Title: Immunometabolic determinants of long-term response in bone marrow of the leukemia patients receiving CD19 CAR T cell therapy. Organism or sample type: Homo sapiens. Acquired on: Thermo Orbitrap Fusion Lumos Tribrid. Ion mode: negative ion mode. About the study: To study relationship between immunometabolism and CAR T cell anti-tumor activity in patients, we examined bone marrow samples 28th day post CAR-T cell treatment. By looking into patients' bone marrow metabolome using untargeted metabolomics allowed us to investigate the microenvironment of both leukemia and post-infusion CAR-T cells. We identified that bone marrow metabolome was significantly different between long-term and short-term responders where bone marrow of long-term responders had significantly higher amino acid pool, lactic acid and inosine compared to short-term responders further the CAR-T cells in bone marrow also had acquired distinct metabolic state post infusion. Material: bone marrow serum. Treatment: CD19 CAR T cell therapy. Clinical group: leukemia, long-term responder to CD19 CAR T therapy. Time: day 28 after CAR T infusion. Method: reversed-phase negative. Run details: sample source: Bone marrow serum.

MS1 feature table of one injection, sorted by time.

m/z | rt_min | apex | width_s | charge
561.4139 | 11.46 | 6.8e5 | 3 | -
691.0426 | 11.46 | 4.1e5 | 10 | -
294.9826 | 11.46 | 3.9e5 | 4 | -
402.9842 | 11.46 | 3.9e5 | 10 | -
645.0201 | 11.46 | 4.6e5 | 9 | -
599.0156 | 11.46 | 4.4e5 | 7 | -
209.0040 | 11.47 | 1.0e6 | 111 | -
131.0350 | 11.47 | 5.0e5 | 16 | -
173.0031 | 11.47 | 4.5e5 | 68 | -
693.0368 | 11.47 | 3.5e5 | 9 | -
127.0012 | 11.49 | 5.2e5 | 90 | -
159.0074 | 11.49 | 4.3e5 | 73 | -
191.0136 | 11.49 | 4.0e5 | 68 | -
277.0099 | 11.49 | 2.8e5 | 6 | -
116.9957 | 11.50 | 4.5e5 | 85 | -
229.0095 | 11.50 | 4.4e5 | 9 | -
465.0369 | 11.50 | 3.9e5 | 8 | -
621.0383 | 11.50 | 3.3e5 | 3 | -
307.0190 | 11.50 | 3.1e5 | 6 | -
574.4562 | 11.51 | 4.0e5 | 2 | -
766.5392 | 11.51 | 3.6e5 | 5 | -
525.0559 | 11.51 | 3.4e5 | 9 | -
571.4368 | 11.52 | 4.7e5 | 4 | -
545.4213 | 11.52 | 4.3e5 | 7 | -
851.5638 | 11.52 | 3.4e5 | 5 | -
465.3588 | 11.53 | 7.0e5 | 4 | -
518.9899 | 11.54 | 3.6e5 | 17 | -
132.9908 | 11.54 | 3.1e5 | 3 | -
540.9930 | 11.54 | 3.0e5 | 4 | -
286.9761 | 11.55 | 5.4e5 | 15 | -
205.0092 | 11.55 | 4.7e5 | 12 | -
164.9969 | 11.55 | 3.8e5 | 3 | -
294.9824 | 11.55 | 3.5e5 | 6 | -
581.2409 | 11.58 | 9.0e5 | 4 | -
1167.5191 | 11.58 | 8.8e5 | 2 | 1
572.9991 | 11.58 | 3.2e5 | 9 | -
540.4353 | 11.60 | 1.2e6 | 3 | -
494.9904 | 11.60 | 2.9e5 | 8 | -
537.0384 | 11.60 | 2.8e5 | 3 | -
561.4140 | 11.61 | 4.2e5 | 3 | -
571.4367 | 11.61 | 3.7e5 | 3 | -
649.0325 | 11.61 | 3.3e5 | 7 | -
475.3791 | 11.62 | 9.3e5 | 5 | -
563.4317 | 11.62 | 7.6e5 | 3 | -
273.0978 | 11.62 | 3.8e5 | 3 | -
560.4764 | 11.62 | 3.3e5 | 5 | -
453.3953 | 11.63 | 1.1e6 | 3 | -
499.3795 | 11.63 | 5.9e5 | 3 | -
574.4559 | 11.63 | 5.6e5 | 5 | -
461.3640 | 11.63 | 4.6e5 | 7 | -
245.1030 | 11.64 | 1.2e6 | 6 | -
613.4454 | 11.64 | 5.8e5 | 6 | -
157.0506 | 11.64 | 5.1e5 | 12 | -
589.4468 | 11.64 | 4.6e5 | 9 | -
259.0823 | 11.64 | 3.4e5 | 3 | -
159.0663 | 11.64 | 3.3e5 | 4 | -
359.2075 | 11.64 | 3.1e5 | 2 | -
593.0062 | 11.64 | 2.9e5 | 13 | -
393.2778 | 11.65 | 8.1e5 | 2 | -
435.3483 | 11.66 | 5.8e5 | 5 | -
520.4090 | 11.66 | 4.0e5 | 10 | -
311.1688 | 11.66 | 3.5e5 | 12 | -
134.8946 | 11.67 | 1.3e6 | 3 | -
567.4631 | 11.67 | 1.2e6 | 10 | 1
569.4780 | 11.67 | 5.2e5 | 3 | -
450.3675 | 11.67 | 3.9e5 | 8 | -
665.0431 | 11.67 | 2.9e5 | 4 | -
503.0344 | 11.67 | 2.8e5 | 6 | -
102.9320 | 11.67 | 2.7e5 | 8 | -
450.9843 | 11.67 | 2.6e5 | 5 | -
130.9290 | 11.68 | 2.5e5 | 2 | -
277.0099 | 11.69 | 2.9e5 | 12 | -
322.9773 | 11.70 | 3.8e5 | 24 | -
263.0122 | 11.70 | 3.4e5 | 51 | -
605.0059 | 11.70 | 3.2e5 | 6 | -
581.0446 | 11.71 | 3.2e5 | 4 | -
449.0434 | 11.71 | 3.0e5 | 44 | -
655.0236 | 11.71 | 3.0e5 | 3 | -
766.5389 | 11.71 | 2.6e5 | 6 | -
605.0267 | 11.72 | 3.4e5 | 2 | -
593.0255 | 11.72 | 2.7e5 | 8 | -
465.0550 | 11.72 | 2.5e5 | 8 | -
639.0289 | 11.73 | 3.0e5 | 8 | -
545.0436 | 11.73 | 2.5e5 | 7 | -
216.9895 | 11.73 | 2.5e5 | 5 | -
536.9996 | 11.75 | 2.8e5 | 6 | -
441.3954 | 11.76 | 1.1e6 | 3 | -
545.4213 | 11.76 | 5.7e5 | 4 | -
541.0508 | 11.76 | 2.5e5 | 5 | -
318.9825 | 11.77 | 7.7e5 | 111 | -
319.0191 | 11.77 | 3.6e5 | 28 | -
320.9795 | 11.77 | 3.2e5 | 18 | -
132.9907 | 11.77 | 3.2e5 | 12 | -
159.0663 | 11.77 | 2.5e5 | 3 | -
280.9842 | 11.78 | 8.3e5 | 38 | -
235.0000 | 11.78 | 4.5e5 | 85 | -
591.0284 | 11.78 | 2.8e5 | 5 | -
625.0504 | 11.79 | 2.5e5 | 2 | -
596.4950 | 11.79 | 2.2e5 | 2 | -
344.9797 | 11.80 | 5.6e5 | 76 | -
